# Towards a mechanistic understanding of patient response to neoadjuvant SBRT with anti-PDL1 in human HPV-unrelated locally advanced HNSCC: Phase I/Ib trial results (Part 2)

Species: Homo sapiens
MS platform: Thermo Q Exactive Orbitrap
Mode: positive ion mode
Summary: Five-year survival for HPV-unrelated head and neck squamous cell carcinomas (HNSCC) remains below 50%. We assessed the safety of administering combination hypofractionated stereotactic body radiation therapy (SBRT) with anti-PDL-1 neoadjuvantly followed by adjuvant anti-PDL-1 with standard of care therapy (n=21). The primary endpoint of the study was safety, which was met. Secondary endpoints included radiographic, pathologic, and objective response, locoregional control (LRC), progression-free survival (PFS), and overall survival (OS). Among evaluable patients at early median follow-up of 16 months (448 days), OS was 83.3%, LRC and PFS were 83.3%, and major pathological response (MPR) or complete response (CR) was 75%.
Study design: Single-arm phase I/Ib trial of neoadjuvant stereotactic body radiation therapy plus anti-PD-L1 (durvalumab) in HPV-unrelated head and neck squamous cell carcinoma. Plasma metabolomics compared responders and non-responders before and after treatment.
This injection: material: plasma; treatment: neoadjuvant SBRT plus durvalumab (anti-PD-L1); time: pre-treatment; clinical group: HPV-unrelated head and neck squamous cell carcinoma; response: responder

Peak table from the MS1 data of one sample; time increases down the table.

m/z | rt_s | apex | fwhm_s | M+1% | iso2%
117.965 | 264 | 3.2e4 | 5 | - | -
228.232 | 264 | 3.0e4 | 7 | - | -
181.122 | 264 | 2.8e4 | 5 | - | -
215.128 | 265 | 3.3e4 | 2 | - | -
90.008 | 265 | 2.4e4 | 6 | - | -
125.060 | 265 | 2.2e4 | 4 | - | -
202.996 | 265 | 3.6e4 | 7 | - | -
169.960 | 265 | 3.4e4 | 21 | - | -
215.010 | 265 | 3.2e4 | 6 | - | -
142.123 | 265 | 2.6e4 | 4 | - | -
117.934 | 265 | 2.5e4 | 3 | - | -
159.006 | 265 | 3.3e4 | 22 | - | -
369.351 | 265 | 3.2e4 | 8 | - | -
97.040 | 265 | 2.9e4 | 15 | - | -
97.065 | 265 | 2.4e4 | 3 | - | -
112.520 | 266 | 1.7e5 | 9 | - | -
88.023 | 267 | 2.3e4 | 3 | - | -
121.971 | 267 | 3.2e4 | 3 | - | -
177.956 | 267 | 2.9e4 | 7 | - | -
128.107 | 268 | 3.0e4 | 3 | - | -
123.117 | 268 | 2.8e4 | 4 | - | -
189.087 | 268 | 2.7e4 | 3 | - | -
137.096 | 268 | 2.7e4 | 25 | - | -
311.895 | 268 | 2.3e4 | 4 | - | -
135.080 | 268 | 2.7e4 | 3 | - | -
151.075 | 268 | 2.2e4 | 3 | - | -
187.931 | 269 | 3.2e4 | 14 | - | -
292.913 | 269 | 3.0e4 | 7 | - | -
110.522 | 269 | 2.1e5 | 3 | - | -
109.022 | 269 | 1.7e5 | 3 | - | -
136.022 | 269 | 2.9e4 | 5 | - | -
138.055 | 269 | 2.5e4 | 3 | - | -
153.938 | 269 | 2.7e4 | 6 | - | -
382.989 | 269 | 2.4e4 | 2 | - | -
348.014 | 270 | 3.2e4 | 13 | - | -
173.984 | 270 | 2.8e4 | 5 | - | -
107.019 | 270 | 3.5e4 | 6 | - | -
91.050 | 270 | 3.2e4 | 7 | - | -
241.216 | 270 | 2.9e4 | 3 | - | -
310.022 | 270 | 3.5e4 | 6 | - | -
126.055 | 270 | 2.6e4 | 3 | - | -
139.039 | 270 | 2.4e4 | 4 | - | -
123.080 | 271 | 3.0e4 | 12 | - | -
293.910 | 271 | 2.8e4 | 8 | - | -
305.919 | 271 | 2.4e4 | 5 | - | -
109.022 | 272 | 1.7e5 | 4 | - | -
157.994 | 272 | 5.5e4 | 6 | - | -
86.084 | 272 | 4.0e4 | 23 | - | -
114.066 | 272 | 3.8e4 | 26 | - | -
170.985 | 272 | 3.6e4 | 11 | - | -
176.927 | 272 | 3.4e4 | 14 | - | -
220.051 | 272 | 3.3e4 | 5 | - | -
103.095 | 272 | 3.2e4 | 7 | - | -
249.943 | 272 | 3.1e4 | 12 | - | -
139.924 | 272 | 3.1e4 | 3 | - | -
153.033 | 272 | 2.9e4 | 11 | - | -
151.075 | 272 | 2.9e4 | 5 | - | -
144.102 | 272 | 2.9e4 | 2 | - | -
83.085 | 272 | 2.7e4 | 8 | - | -
135.081 | 272 | 2.6e4 | 2 | - | -
94.065 | 272 | 2.6e4 | 3 | - | -
110.522 | 272 | 1.9e5 | 6 | - | -
215.128 | 272 | 2.7e4 | 6 | - | -
117.102 | 272 | 3.4e4 | 10 | - | -
159.965 | 272 | 3.2e4 | 12 | - | -
105.520 | 273 | 3.1e4 | 17 | - | -
121.971 | 273 | 2.5e4 | 4 | - | -
99.014 | 273 | 1.5e5 | 3 | - | -
146.961 | 274 | 3.5e4 | 32 | - | -
306.916 | 274 | 2.8e4 | 4 | - | -
117.934 | 274 | 2.4e4 | 3 | - | -
126.055 | 274 | 2.5e4 | 6 | - | -
139.039 | 275 | 2.7e4 | 2 | - | -
109.022 | 275 | 9.1e4 | 2 | - | -
235.169 | 275 | 3.1e4 | 16 | - | -
116.524 | 276 | 3.6e4 | 5 | - | -
152.071 | 276 | 3.5e4 | 34 | - | -
177.087 | 276 | 2.1e4 | 2 | - | -
109.022 | 277 | 1.0e5 | 3 | - | -
320.887 | 277 | 3.6e4 | 4 | - | -
147.076 | 277 | 3.4e4 | 25 | - | -
213.185 | 277 | 3.0e4 | 9 | - | -
139.018 | 277 | 2.8e4 | 4 | - | -
195.962 | 277 | 2.7e4 | 4 | - | -
127.087 | 277 | 2.6e4 | 3 | - | -
242.034 | 277 | 3.4e4 | 3 | - | -
227.200 | 277 | 3.4e4 | 5 | - | -
292.913 | 277 | 3.1e4 | 3 | - | -
173.960 | 277 | 3.0e4 | 6 | - | -
215.128 | 277 | 2.8e4 | 6 | - | -
293.911 | 277 | 2.5e4 | 4 | - | -
209.154 | 277 | 2.0e4 | 3 | - | -
310.021 | 277 | 2.8e4 | 4 | - | -
173.984 | 277 | 2.7e4 | 6 | - | -
193.999 | 277 | 2.3e4 | 4 | - | -
208.191 | 278 | 4.0e4 | 7 | - | -
204.989 | 278 | 3.8e4 | 21 | - | -
135.102 | 278 | 3.7e4 | 32 | - | -
81.521 | 278 | 3.5e4 | 17 | - | -
189.087 | 278 | 3.3e4 | 19 | - | -
176.927 | 278 | 3.3e4 | 18 | - | -
200.991 | 278 | 2.6e4 | 5 | - | -
94.065 | 278 | 2.5e4 | 12 | - | -
138.055 | 278 | 2.4e4 | 7 | - | -
307.083 | 278 | 3.3e4 | 5 | - | -
215.016 | 278 | 2.7e4 | 4 | - | -
163.940 | 279 | 2.4e4 | 10 | - | -
155.933 | 279 | 2.7e4 | 4 | - | -
117.965 | 279 | 2.5e4 | 4 | - | -
135.117 | 279 | 2.2e4 | 3 | - | -
148.933 | 280 | 3.0e4 | 10 | - | -
187.981 | 280 | 2.7e4 | 4 | - | -
144.043 | 280 | 2.5e4 | 2 | - | -
122.547 | 280 | 7.5e4 | 9 | - | -
109.022 | 280 | 8.2e4 | 2 | - | -
115.039 | 281 | 2.2e4 | 3 | - | -
151.075 | 281 | 3.3e4 | 18 | - | -
267.901 | 281 | 2.6e4 | 2 | - | -
269.902 | 281 | 2.1e4 | 4 | - | -
111.080 | 282 | 2.7e4 | 8 | - | -
85.028 | 282 | 3.0e4 | 15 | - | -
101.096 | 282 | 2.9e4 | 16 | - | -
181.033 | 282 | 2.8e4 | 6 | - | -
294.862 | 282 | 2.5e4 | 5 | - | -
137.079 | 282 | 2.3e4 | 3 | - | -
118.943 | 282 | 2.3e4 | 3 | - | -
129.091 | 282 | 2.0e4 | 2 | - | -
291.951 | 283 | 3.2e4 | 14 | - | -
133.097 | 283 | 2.4e4 | 6 | - | -
173.117 | 283 | 2.8e4 | 23 | - | -
109.022 | 283 | 8.5e4 | 8 | - | -
159.965 | 283 | 2.9e4 | 4 | - | -
247.943 | 283 | 2.5e4 | 5 | - | -
97.040 | 283 | 2.5e4 | 4 | - | -
135.080 | 283 | 2.2e4 | 3 | - | -
160.986 | 284 | 3.9e4 | 14 | - | -
308.899 | 284 | 2.7e4 | 3 | - | -
99.014 | 284 | 1.0e5 | 4 | - | -
159.084 | 284 | 3.0e4 | 14 | - | -
209.153 | 284 | 2.8e4 | 3 | - | -
117.965 | 284 | 2.6e4 | 16 | - | -
172.985 | 284 | 1.9e4 | 4 | - | -
127.112 | 284 | 2.5e4 | 15 | - | -
86.084 | 284 | 2.4e4 | 10 | - | -
126.055 | 284 | 2.4e4 | 19 | - | -
223.096 | 284 | 2.4e4 | 7 | - | -
221.994 | 284 | 2.2e4 | 3 | - | -
110.009 | 285 | 2.5e4 | 7 | - | -
193.999 | 285 | 2.4e4 | 2 | - | -
234.956 | 285 | 2.2e4 | 2 | - | -
213.185 | 285 | 2.2e4 | 4 | - | -
227.200 | 285 | 2.7e4 | 4 | - | -
125.961 | 286 | 2.5e4 | 6 | - | -
139.018 | 287 | 2.7e4 | 6 | - | -
99.014 | 287 | 8.7e4 | 3 | - | -
138.055 | 287 | 3.5e4 | 13 | - | -
135.102 | 287 | 3.1e4 | 13 | - | -
124.097 | 287 | 2.7e4 | 6 | - | -
348.014 | 287 | 2.6e4 | 6 | - | -
115.039 | 288 | 2.6e4 | 6 | - | -
202.974 | 289 | 3.0e4 | 3 | - | -
126.091 | 289 | 2.5e4 | 3 | - | -
126.955 | 289 | 2.5e4 | 3 | - | -
326.937 | 289 | 2.3e4 | 5 | - | -
106.520 | 289 | 2.2e4 | 2 | - | -
79.996 | 290 | 2.1e4 | 2 | - | -
139.039 | 290 | 2.7e4 | 13 | - | -
97.040 | 290 | 2.6e4 | 8 | - | -
102.066 | 290 | 2.6e4 | 6 | - | -
109.022 | 290 | 8.7e4 | 3 | - | -
135.080 | 290 | 2.4e4 | 7 | - | -
159.006 | 291 | 2.4e4 | 5 | - | -
249.943 | 291 | 2.7e4 | 6 | - | -
99.014 | 292 | 8.9e4 | 10 | - | -
84.960 | 292 | 2.7e4 | 6 | - | -
308.898 | 292 | 2.7e4 | 8 | - | -
112.076 | 292 | 2.8e4 | 12 | - | -
148.933 | 292 | 2.2e4 | 3 | - | -
293.910 | 293 | 2.6e4 | 5 | - | -
169.960 | 293 | 2.5e4 | 9 | - | -
295.896 | 294 | 2.9e4 | 3 | - | -
106.520 | 294 | 2.2e4 | 7 | - | -
111.080 | 294 | 2.2e4 | 5 | - | -
205.045 | 295 | 2.5e4 | 4 | - | -
348.014 | 295 | 2.4e4 | 4 | - | -
267.901 | 295 | 2.5e4 | 3 | - | -
137.096 | 295 | 2.5e4 | 3 | - | -
135.927 | 296 | 2.5e4 | 3 | - | -
128.971 | 296 | 2.5e4 | 3 | - | -
229.011 | 296 | 2.4e4 | 4 | - | -
69.070 | 296 | 2.1e4 | 5 | - | -
129.053 | 296 | 2.0e4 | 4 | - | -
213.185 | 297 | 3.2e4 | 4 | - | -
124.097 | 297 | 3.2e4 | 3 | - | -
173.977 | 297 | 3.0e4 | 5 | - | -
130.123 | 297 | 2.4e4 | 3 | - | -
176.983 | 297 | 2.4e4 | 3 | - | -
325.220 | 297 | 2.4e4 | 4 | - | -
116.524 | 297 | 2.5e4 | 7 | - | -
241.216 | 297 | 2.2e4 | 4 | - | -
294.883 | 297 | 3.0e4 | 6 | - | -
107.019 | 298 | 3.0e4 | 3 | - | -
